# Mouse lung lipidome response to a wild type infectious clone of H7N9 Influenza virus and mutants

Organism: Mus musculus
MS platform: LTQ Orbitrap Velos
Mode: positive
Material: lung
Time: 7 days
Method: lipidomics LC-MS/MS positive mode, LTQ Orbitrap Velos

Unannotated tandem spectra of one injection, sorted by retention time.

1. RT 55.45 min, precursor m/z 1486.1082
DOMINANT, >60%: 736.7809
MAJOR, 25-60%: 751.7036	935.6934	750.8358	748.7678	735.7109	1451.3220	749.6873	1232.2838	1469.3234	859.7736	1231.0613
MINOR, 5-25%: 971.6948	692.8625	820.5977	1428.0743	835.5317	1439.9111	747.7988	1468.2559	918.6465	764.5634	737.5991	1426.3989	780.7999	760.4469	718.7572	762.5636

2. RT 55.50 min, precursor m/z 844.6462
DOMINANT, >60%: 786.7391	659.6556
MINOR, 5-25%: 703.6938	826.7205	184.0297	784.9442	785.6801	605.6831
TRACE, <5%: 268.2504	799.8724	702.1931	742.5564	589.7917	704.6310	492.5010	801.5181	688.5281	774.8651	658.1278	661.2234	827.7882	692.5627	540.2589	580.8915	705.5710	771.9596	506.3032	636.4817

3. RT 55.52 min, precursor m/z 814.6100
DOMINANT, >60%: 184.0171
MINOR, 5-25%: 185.0099	771.5596	673.6000	186.0190
TRACE, <5%: 796.6792	691.7094	755.6027	367.2670	629.7115

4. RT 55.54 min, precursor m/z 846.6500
DOMINANT, >60%: 705.7184
MAJOR, 25-60%: 184.0215	661.7393
MINOR, 5-25%: 787.6174	828.6615	663.6125	788.7800
TRACE, <5%: 786.8696	564.3569	775.7675	478.5259	829.8955	568.5045	783.9506	590.3964	561.9307	562.5378	811.9662	801.8480	184.9017	811.0569	565.3364	662.7888	605.7937	607.5685	639.5548	660.7040	573.5360

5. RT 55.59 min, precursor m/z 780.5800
DOMINANT, >60%: 391.2704	390.3015
MAJOR, 25-60%: 392.2742	762.6503
MINOR, 5-25%: 721.5170	389.3390	639.6251	184.0224	394.2976	393.2838	761.7463
TRACE, <5%: 597.5983	395.3737	388.2815	387.3431	396.4113	720.4951	292.3455	293.3071

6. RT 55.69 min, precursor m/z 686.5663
DOMINANT, >60%: 266.2824	267.2860
MINOR, 5-25%: 293.3011	184.0720	292.2986	268.2904	361.0250	343.0112	357.0675	519.6308	563.3118	347.1577
TRACE, <5%: 640.1711	406.8021	332.7894	562.7587	548.9040	296.2063

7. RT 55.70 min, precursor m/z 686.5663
DOMINANT, >60%: 431.1087	266.2414	267.2557
MAJOR, 25-60%: 429.1349	668.8155	313.3403	623.6055	641.6488	669.5576	667.7897	430.0749	523.6638	545.5157
MINOR, 5-25%: 355.0148	293.3463	425.4956	357.1337	311.2856	385.3044	537.5566	339.3410	292.3499	441.3499	340.3099	651.6463	551.6602	343.0462	184.0375

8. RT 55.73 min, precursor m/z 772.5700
DOMINANT, >60%: 631.6097	184.0224
MAJOR, 25-60%: 713.5544	712.5286
MINOR, 5-25%: 729.5291	630.5947	603.6779	629.6060	184.9895
TRACE, <5%: 588.5779	648.6582	754.7528	589.6233	711.5631	185.9852	649.5756	728.4735	632.6299	753.7413	674.6079	673.8168	714.6444	587.5732

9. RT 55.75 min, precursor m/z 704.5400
DOMINANT, >60%: 184.0721
MAJOR, 25-60%: 340.2910	341.2936	339.2876
MINOR, 5-25%: 314.2751	313.2721	365.2627	185.0757	315.2780	364.2581
TRACE, <5%: 366.2658	267.2859	266.2832	95.0852	686.5320	124.9989	268.2891	121.1004	391.2792	266.2574	109.1012	265.2530	97.1005	390.2737

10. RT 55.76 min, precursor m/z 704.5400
DOMINANT, >60%: 365.2716	364.2837
MAJOR, 25-60%: 366.2888	686.6385	340.3053
MINOR, 5-25%: 391.3106	341.3099	339.3113	392.3065	184.0341	390.3123
TRACE, <5%: 314.2684	313.2931	315.3586	563.5569	267.2784	185.0045	685.6240	684.6346

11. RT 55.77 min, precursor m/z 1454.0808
DOMINANT, >60%: 735.6774	734.7305	719.7604	720.7750	736.6478
MAJOR, 25-60%: 718.7791
MINOR, 5-25%: 706.7816	748.8102	1395.3385	733.7638	750.7722	749.8225	762.8828	918.8528	918.1100	732.6964	903.7615	760.6575	901.2362
TRACE, <5%: 919.9519	1394.4307	901.9188	497.4415	697.6273	860.7876	1436.2708	1396.4973	821.8781

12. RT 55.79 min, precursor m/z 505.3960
DOMINANT, >60%: 487.4527
MAJOR, 25-60%: 460.4222	447.3760
MINOR, 5-25%: 488.4381	486.7599	281.1159	445.4267	408.3796	175.1588	497.1392	433.4615	282.9741	442.3018	184.1579	417.3999	123.0326	267.2717	364.3133	446.3899	282.0976	463.4365	459.3719
TRACE, <5%: 210.2493	363.3721	225.0465	347.3734	427.2354	221.1796

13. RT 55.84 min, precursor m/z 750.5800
DOMINANT, >60%: 364.2920	184.0159	390.3033
MAJOR, 25-60%: 387.3108	732.5995	184.9641
MINOR, 5-25%: 361.3065	626.6095	609.5898	186.0092	365.2764	392.3976	691.6614
TRACE, <5%: 266.2932	366.3240	707.5177	391.2924	362.2968	386.4509	359.3647	652.6545	733.4774	607.8529	385.4296	479.4567	627.6820	388.3387	625.6277

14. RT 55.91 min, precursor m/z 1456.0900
DOMINANT, >60%: 184.0719
MINOR, 5-25%: 1297.2798	1263.2646	185.0742	186.0755	145.0619	1160.0537	186.0908	939.3352	465.2821	1185.6984	521.7169	167.0282	668.6765	355.7524	161.8373	735.6230	596.1102	165.0995	374.9947	841.5485
TRACE, <5%: 191.9995	721.2783	165.1574

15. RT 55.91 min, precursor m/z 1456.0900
DOMINANT, >60%: 735.7709	719.7008	720.6971	734.7946	736.8411	737.7780
MAJOR, 25-60%: 738.8036	721.7162	706.7637	752.6919	750.7954	1447.8206	708.7351
MINOR, 5-25%: 1397.4668	920.8558	918.8107	718.7024	722.5566	707.6543	749.6006	584.7236	932.5878	551.6117	902.9733	764.8281	904.9604	1396.1509	1410.2482

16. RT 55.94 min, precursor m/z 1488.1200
DOMINANT, >60%: 718.7538	770.6783
MAJOR, 25-60%: 784.7352
MINOR, 5-25%: 754.7184	861.6406	757.7208	968.6517	702.4744	1456.1063	1214.6265	760.8328	765.8296	677.7911	692.6362	771.3933	782.7126	926.8673	753.8833	696.4506	740.7185	746.6427	756.8144	884.7201	734.8969	883.8165	1430.2509	768.5714	686.3561

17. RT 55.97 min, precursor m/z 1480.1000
DOMINANT, >60%: 719.6643	761.6900	760.6464	720.6790
MAJOR, 25-60%: 718.6581	762.7703	732.6526	746.6699
MINOR, 5-25%: 748.7498	734.7339	1421.3026	733.7332	774.7310	775.8191	776.7120	945.9365	944.8000	735.7713
TRACE, <5%: 846.9360	915.7870	918.7831	903.8521	926.8885	749.7889	745.9845	764.7830	902.7732	763.5867

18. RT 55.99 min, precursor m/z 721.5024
DOMINANT, >60%: 184.0721
MAJOR, 25-60%: 186.0764	185.0758
MINOR, 5-25%: 187.0796
TRACE, <5%: 230.2717	652.0672	487.4987	128.8690	301.3341	657.4316	289.1096	182.1107	330.7045	435.5023

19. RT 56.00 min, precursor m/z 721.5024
DOMINANT, >60%: 183.9716
MAJOR, 25-60%: 184.9921	185.9965	663.6053
MINOR, 5-25%: 704.5961	481.4240	705.6110	679.5066	187.0224	480.4846	598.4874	677.6282	364.3657	659.5929
TRACE, <5%: 703.7410	662.5585	553.7355	581.6151	361.2789	701.0245	552.7161	482.3953	579.5004	617.7942	165.9486	621.4122	439.2900	425.4057

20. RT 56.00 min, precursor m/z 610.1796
DOMINANT, >60%: 355.0677
MAJOR, 25-60%: 285.0080	221.0830
MINOR, 5-25%: 299.0601	149.0440	281.0496	239.0934	400.9826	415.0343	418.9929	344.9745
TRACE, <5%: 266.9973	167.0544	225.0415	283.2616	489.0522	373.0784	268.9768	147.0647	326.9634	359.0272	339.0368

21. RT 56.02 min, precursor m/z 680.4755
DOMINANT, >60%: 539.6512	662.6079
MAJOR, 25-60%: 663.5046	617.7009	624.5999	635.7203
MINOR, 5-25%: 557.6198	561.6750	583.6952	538.6396	441.3207	341.3857	535.6582	342.3299	537.6197	599.6918	424.4705	184.0925	622.6560	568.3640	365.3185	601.6248	665.0371	559.6554	661.6086	634.5865	581.5566	396.4441

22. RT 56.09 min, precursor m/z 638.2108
DOMINANT, >60%: 619.6589	355.0982	283.3069
MAJOR, 25-60%: 429.1990	620.6194	592.6687	581.3458	305.3124	621.4202	310.2913	519.3784	184.1167	311.2921	575.6014	593.6906
MINOR, 5-25%: 313.3552	307.3254	576.9556	503.1521	371.2322	582.3890	284.2569	578.5897	159.1156	207.1349	336.2589	561.3499	555.4818

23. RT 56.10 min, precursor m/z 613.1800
DOMINANT, >60%: 358.0656	357.0654	356.0684
MAJOR, 25-60%: 355.0675
MINOR, 5-25%: 221.0829	149.0439	222.0833	418.0331	223.0793	300.0604	287.0045	239.0931	286.0082	403.9806	299.0602	417.0327	301.0575	240.0936	283.0464	282.0496	285.0077	241.0893	492.0544	416.0351	281.0498	402.9811	302.0579	284.0457

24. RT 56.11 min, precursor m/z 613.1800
DOMINANT, >60%: 357.1134	358.1069	356.1260
MAJOR, 25-60%: 355.1066
MINOR, 5-25%: 580.1886	596.1044	374.2241	373.1988
TRACE, <5%: 282.0722	222.1319	221.0293	283.0702	372.1262	281.0513	359.1406	223.1012	492.1916	284.1201	269.1008	371.2233	224.0856	417.1377	579.3121	267.0796	418.2010	270.1061

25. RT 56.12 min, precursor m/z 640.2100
DOMINANT, >60%: 622.6373	307.3473	283.3034
MAJOR, 25-60%: 594.7963	289.2744	577.5304	621.7333	311.1129	357.0562	520.4097
MINOR, 5-25%: 184.0482	372.9851	521.2444	582.9742	595.7192	355.1497	583.5970	393.3849	312.3330	165.0305	437.3987	137.1702	177.2102	429.1832	623.4600	431.3386	338.3683	237.2712

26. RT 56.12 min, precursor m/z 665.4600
DOMINANT, >60%: 497.2690	553.3318	496.2663
MAJOR, 25-60%: 552.3290
MINOR, 5-25%: 609.3947	495.2621	440.2027	441.2057	608.3892
TRACE, <5%: 551.3177	439.1986	184.0713	160.9991	520.9854	397.9005	514.4532	128.0633	416.3772	139.0624	106.0124	618.2873	171.9967	178.0463	219.7832	394.3605	276.7710	111.0829	95.9350

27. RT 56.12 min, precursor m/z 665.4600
DOMINANT, >60%: 609.4545
MINOR, 5-25%: 608.5206	553.4062	552.4095
TRACE, <5%: 610.4916	607.6764

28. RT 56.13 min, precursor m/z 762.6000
DOMINANT, >60%: 184.0021
MAJOR, 25-60%: 663.4829
MINOR, 5-25%: 184.9873	186.0325
TRACE, <5%: 607.4193	378.3577	664.4418	719.6215

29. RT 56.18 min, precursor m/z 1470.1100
DOMINANT, >60%: 735.6289	734.8004
MAJOR, 25-60%: 736.7137
MINOR, 5-25%: 749.7454	918.7435	919.5996	750.7592	1411.1918
TRACE, <5%: 720.7343	721.6444	917.6759	748.6790	719.6934	752.7468	478.3302	768.9479	751.7660	734.1132	753.6160	479.4370	738.5734	933.7230

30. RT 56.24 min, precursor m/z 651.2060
DOMINANT, >60%: 633.6463	341.3254
MAJOR, 25-60%: 632.6813	634.7076
MINOR, 5-25%: 367.4241	595.5001	605.6585	184.0721	379.3648	594.5059	353.3061	201.2248	147.0465	573.5167	267.1364	183.1603	591.5962	377.4146	616.6632	615.3547	171.0696	339.4027	588.4411	380.3878	592.5187	145.1674	237.1791	462.4532

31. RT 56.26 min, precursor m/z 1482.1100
DOMINANT, >60%: 748.6436	734.6389
MINOR, 5-25%: 762.6553	1423.2661	931.8739
TRACE, <5%: 917.8566	733.6976	720.6454	763.8127	735.5502	761.6721	819.7963	719.5864	721.5455	749.8572	750.8011	764.7789	732.6476	722.6927	746.6415

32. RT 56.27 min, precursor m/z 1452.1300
DOMINANT, >60%: 734.6372	718.6385
MINOR, 5-25%: 732.6471	748.6361	917.6688	1393.1193	901.7678
TRACE, <5%: 719.5464	733.6866	720.6283	478.4350	803.7983	735.4617	819.7102

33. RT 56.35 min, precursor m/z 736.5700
DOMINANT, >60%: 184.0830
MAJOR, 25-60%: 185.0453
MINOR, 5-25%: 186.0530
TRACE, <5%: 296.3434	479.4564

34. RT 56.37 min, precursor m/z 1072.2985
DOMINANT, >60%: 1037.3818	355.0663
MAJOR, 25-60%: 429.0643	503.1112
MINOR, 5-25%: 281.0493	1036.5403	445.1848	341.0709	371.0778	267.0031	577.2029
TRACE, <5%: 1021.1902	250.8858	519.2920	325.0035	297.1492	248.9869	1053.9896	295.2895	798.4194	799.2750	1055.1865	1009.0332	576.5522	429.7851	265.0831	985.3411	1038.0214

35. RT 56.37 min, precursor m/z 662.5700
DOMINANT, >60%: 313.3026	645.5263	644.6667	309.3607	599.6351
MAJOR, 25-60%: 617.6154	265.2795	521.4955	425.4303	391.2772
MINOR, 5-25%: 287.2655	494.2951	587.6199	647.5095	606.5408	607.4517	545.5139	315.3553	627.8093	504.5364	298.2775	520.4587	566.6229	600.6415	285.2863	620.7707	314.3314	184.1415

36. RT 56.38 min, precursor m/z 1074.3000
DOMINANT, >60%: 1039.3676
MAJOR, 25-60%: 355.1155
MINOR, 5-25%: 1038.6233	431.1774	356.1042	505.1534	357.1322	281.0467	429.2289	503.3028	1037.3291	282.1920	430.1239	371.1431	445.2137	283.1317	504.2471
TRACE, <5%: 341.1696	1023.1089	578.3693	447.2546	266.9853	342.2103	327.0919	373.2234	372.3166	446.1384	577.2366

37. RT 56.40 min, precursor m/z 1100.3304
DOMINANT, >60%: 355.1003	429.1133
MAJOR, 25-60%: 503.2338	1037.2848	281.0414
MINOR, 5-25%: 445.2300	371.1131	341.0942	519.0482	577.1942	325.0464	1036.1399	267.0602
TRACE, <5%: 1081.6707	1041.9419	415.0628	248.9611	295.1414	815.4784	1021.3760	592.7233	284.9651	281.9073	651.3965	250.9613	498.2644	814.7587	799.3329

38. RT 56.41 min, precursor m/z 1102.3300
DOMINANT, >60%: 1039.2722	355.0421	356.0583
MAJOR, 25-60%: 357.1567	281.0694	431.0621	267.0179	503.1621	429.1007	505.1939	816.4218	372.1334	446.5044	430.0567	504.2512
MINOR, 5-25%: 281.9889	447.1570	324.9982	1084.9694	445.2035	578.3192	341.1312	984.0076	371.1436	579.3223	297.1268	373.1019	870.9205

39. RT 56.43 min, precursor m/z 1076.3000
DOMINANT, >60%: 1041.3218
MINOR, 5-25%: 1040.4363	355.0817	357.2143	431.2050	429.1711	356.0740	430.3788	446.6867	358.1395	579.6763	505.1566	1058.0668	281.0493	1039.4662	343.0241
TRACE, <5%: 504.1233	266.9847	818.0016	578.2236	371.1127	445.3995	283.0533	801.1976	768.1105	268.9715	448.3887	1031.0645

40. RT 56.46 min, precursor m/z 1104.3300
DOMINANT, >60%: 1041.3721
MAJOR, 25-60%: 357.1329	355.0770	505.1597	504.1654
MINOR, 5-25%: 356.1132	1040.5546	341.1461	431.1268	429.2050	430.2590	282.0265	373.1466	268.9984	415.0935	359.0400	445.1597	447.2092	616.7941	283.0289	617.9261	1043.8792	941.9564	730.0481	503.4619	264.9739	342.1769	1072.9550

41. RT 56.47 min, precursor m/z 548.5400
DOMINANT, >60%: 530.5487	264.2164
MINOR, 5-25%: 518.5489	282.2307	264.8893
TRACE, <5%: 284.2737	531.4255	237.1746	239.2575	252.2945	313.3056	247.1761	219.2369

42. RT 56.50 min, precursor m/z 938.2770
DOMINANT, >60%: 429.1734	903.3248
MAJOR, 25-60%: 355.1623	889.3160	341.1248
MINOR, 5-25%: 503.2238	445.2031	281.0549	878.6360	651.1266	519.2743	920.8787	654.3346	875.9677	424.4456	722.6345	919.7642	858.7721
TRACE, <5%: 299.0177	371.1336	338.2072	475.2088	879.6293	835.5702	888.6023	427.3700	593.3794	592.4686

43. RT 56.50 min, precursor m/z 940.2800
DOMINANT, >60%: 905.3230	429.2137	891.2855	430.1949	431.1952
MAJOR, 25-60%: 357.1406
MINOR, 5-25%: 268.0834	356.2109	358.2517	598.8031	890.1199	653.2032	922.8840	908.0632	892.0833	783.9357	342.2001	283.1161	595.3784	341.1295	519.2192	771.8251	221.0494	355.1898	417.2163	616.7954	371.1010	447.2511

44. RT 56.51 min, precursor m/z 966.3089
DOMINANT, >60%: 429.0867
MAJOR, 25-60%: 355.0301	889.3262
MINOR, 5-25%: 903.2939	445.1415	341.0494	371.1540	281.0664	503.1251	519.1289	325.0016	267.0233	577.1473	888.4196
TRACE, <5%: 948.8951	947.9594	251.0020	221.0244	249.0182	237.1104	357.9306	297.0586	443.3144	384.2419	877.9672	415.0832	341.8052	650.9800

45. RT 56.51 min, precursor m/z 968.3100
DOMINANT, >60%: 431.2154	429.1027	355.1614	891.3640
MAJOR, 25-60%: 905.3853	430.1374	357.2058	356.1167	341.1074
MINOR, 5-25%: 371.0984	890.6862	373.1418	343.1571	521.3685	282.2173	578.2548	626.6294	875.4019	447.2205	268.0222	621.3117	345.3839	283.0693	605.5553	504.2985	950.0020	342.0779	281.1242

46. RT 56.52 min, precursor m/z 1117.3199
DOMINANT, >60%: 630.7604	612.7216
MAJOR, 25-60%: 954.8079	264.2788	613.7639	631.7539
MINOR, 5-25%: 955.9059	792.8992	614.8213	821.3973	793.9047	982.0123	1099.9091	943.8507	847.2327	755.5049	1087.9885	1098.9146	1102.3199	1040.9344	984.1552	569.4204	772.1510	1100.9088	1056.9072	850.6459	659.1531	1021.4873

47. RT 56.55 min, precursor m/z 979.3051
DOMINANT, >60%: 960.9749	921.5515	403.2139	796.0487
MAJOR, 25-60%: 930.8330	704.7242	811.6439	796.8643	307.2734	707.9230	356.3541	810.7946	651.5328	587.6884	917.8270
MINOR, 5-25%: 566.0706	741.6466	943.9785	920.0631	639.8657	849.8849	373.2885	889.0452	639.1158	947.6718	342.0276

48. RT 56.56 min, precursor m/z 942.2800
DOMINANT, >60%: 893.3145
MAJOR, 25-60%: 907.2993	430.1824	357.2622
MINOR, 5-25%: 432.0837	281.2898	882.6426	355.1364	342.0480	429.1940	447.2860	892.0200	356.1958	267.0998	618.8148	617.8661	839.4689	239.0849	343.1348	373.1440	609.1740	599.8702	431.3283	358.1851	878.9176	432.9895	751.7571	446.2156

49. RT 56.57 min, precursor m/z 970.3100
DOMINANT, >60%: 893.3870	357.1434	432.2328	430.1208	355.1187	431.1096	429.3059
MAJOR, 25-60%: 786.6682	433.2051	892.5375	655.0123	447.1966	907.4398	952.7539	281.1620	356.0893	951.7633
MINOR, 5-25%: 359.0904	507.0715	821.8762	449.1664	521.1361	341.1003	343.0068	446.1299	914.6776	448.4016	283.9752

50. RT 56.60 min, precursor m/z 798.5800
DOMINANT, >60%: 657.6057
MAJOR, 25-60%: 184.0308
MINOR, 5-25%: 656.6715	755.5798	655.6514	184.9906
TRACE, <5%: 738.5585	658.4077	739.5570	186.0288	675.6671

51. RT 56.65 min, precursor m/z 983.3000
DOMINANT, >60%: 643.8755	789.6364	965.3218	947.0076
MAJOR, 25-60%: 503.5396	400.4825	355.0914	607.5178	237.1080	358.0099	623.5399	923.0500	940.6580	964.5201	863.3267
MINOR, 5-25%: 834.9785	340.1614	805.9121	408.3851	710.5707	339.3038
